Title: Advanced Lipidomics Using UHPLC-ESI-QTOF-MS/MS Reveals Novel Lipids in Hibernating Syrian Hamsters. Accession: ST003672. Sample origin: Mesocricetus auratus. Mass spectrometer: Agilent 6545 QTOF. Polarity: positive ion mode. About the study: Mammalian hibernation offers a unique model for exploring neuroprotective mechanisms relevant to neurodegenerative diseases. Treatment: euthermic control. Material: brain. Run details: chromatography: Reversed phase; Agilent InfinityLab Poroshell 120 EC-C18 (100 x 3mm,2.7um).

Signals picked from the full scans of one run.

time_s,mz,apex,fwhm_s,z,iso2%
717,917.666,7.3e3,4,-,-
717,522.597,5.6e3,21,-,-
718,695.676,8.0e3,5,-,-
718,526.431,5.6e3,425,-,-
719,824.660,3.3e5,4,1,-
719,802.678,3.0e5,4,1,14
719,850.675,1.4e5,4,1,12
719,828.693,1.3e5,4,1,16
719,860.730,8.0e4,4,1,-
719,704.667,6.1e4,4,1,10
719,790.633,4.3e4,4,1,-
719,886.745,3.6e4,4,1,-
719,113.108,2.0e4,390,-,-
719,840.638,2.0e4,3,-,-
719,640.622,1.5e4,3,1,-
719,838.631,1.4e4,6,1,-
719,774.601,1.2e4,4,1,-
719,906.662,8.2e3,3,1,-
719,646.610,8.1e3,6,-,-
719,666.638,6.2e3,5,-,-
719,667.645,5.7e3,22,-,-
720,836.662,2.3e5,4,1,11
720,816.649,1.7e5,5,1,11
720,796.667,7.4e4,3,1,15
720,874.702,5.7e4,5,1,15
720,815.687,4.9e4,7,-,-
720,842.664,4.7e4,5,1,13
720,862.675,3.4e4,4,1,-
720,873.733,3.0e4,4,-,-
720,840.692,1.7e4,4,-,-
720,900.716,1.6e4,5,1,19
720,800.617,1.5e4,5,1,-
720,793.616,1.2e4,4,1,-
720,822.681,1.1e4,3,1,-
720,767.601,1.1e4,4,1,-
720,898.745,1.0e4,4,-,-
720,770.609,9.1e3,4,1,-
720,744.591,7.2e3,5,-,-
720,762.645,6.7e3,4,-,-
720,918.665,6.2e3,7,1,-
720,822.599,5.7e3,4,1,-
721,721.508,2.9e5,23,1,9
722,834.680,1.5e5,5,1,-
722,812.698,9.2e4,5,-,-
722,870.750,7.6e4,4,1,-
722,808.621,1.8e4,5,1,17
722,844.734,1.4e4,6,1,-
722,654.650,9.8e3,3,1,-
722,830.603,6.0e3,6,1,47
722,680.664,5.3e3,5,1,-
723,663.454,9.1e4,24,1,9
723,808.663,2.9e4,4,1,-
723,786.681,1.8e4,4,-,-
724,947.285,3.2e4,4,1,76
724,846.679,1.5e4,4,1,-
724,692.666,1.3e4,6,1,15
724,820.662,1.2e4,5,1,-
724,906.258,1.0e4,3,1,73
724,696.650,9.0e3,28,1,-
724,666.646,8.7e3,6,-,-
724,865.723,8.1e3,9,1,-
724,764.573,8.0e3,15,-,-
724,685.435,5.6e3,13,1,-
725,815.700,5.1e4,5,-,-
725,127.123,1.2e4,383,-,-
725,672.591,7.6e3,5,1,-
725,789.683,6.8e3,4,1,-
725,537.395,5.6e3,21,-,-
726,816.697,4.8e4,5,1,-
726,651.651,1.9e4,5,1,11
726,593.597,5.9e3,6,1,-
727,838.676,5.0e4,4,1,-
727,573.466,3.7e4,27,1,-
727,876.690,1.7e4,4,1,-
727,833.699,1.4e4,7,-,-
727,874.744,8.9e3,4,-,-
727,854.707,6.7e3,5,1,-
728,850.676,4.1e5,4,1,12
728,758.607,1.3e5,4,1,10
728,828.694,1.2e5,4,1,-
728,810.683,1.0e5,4,1,-
728,886.746,8.1e4,4,1,15
728,784.622,6.4e4,5,1,12
728,780.588,3.7e4,5,1,12
728,866.649,2.5e4,4,1,-
728,806.604,1.9e4,5,1,-
728,802.570,1.4e4,6,1,-
728,932.677,8.6e3,4,1,-
730,647.459,1.0e5,5,1,10
730,532.439,1.5e4,35,-,-
730,515.413,8.7e3,39,-,-
730,619.526,6.8e3,4,-,-
731,554.551,5.3e4,6,1,6
731,645.543,1.9e4,4,1,-
731,661.517,9.1e3,4,-,-
732,834.680,6.4e4,4,1,12
732,648.629,5.3e4,5,1,10
732,670.611,3.9e4,5,1,11
732,1021.304,2.2e4,4,1,90
732,813.699,1.4e4,4,1,-
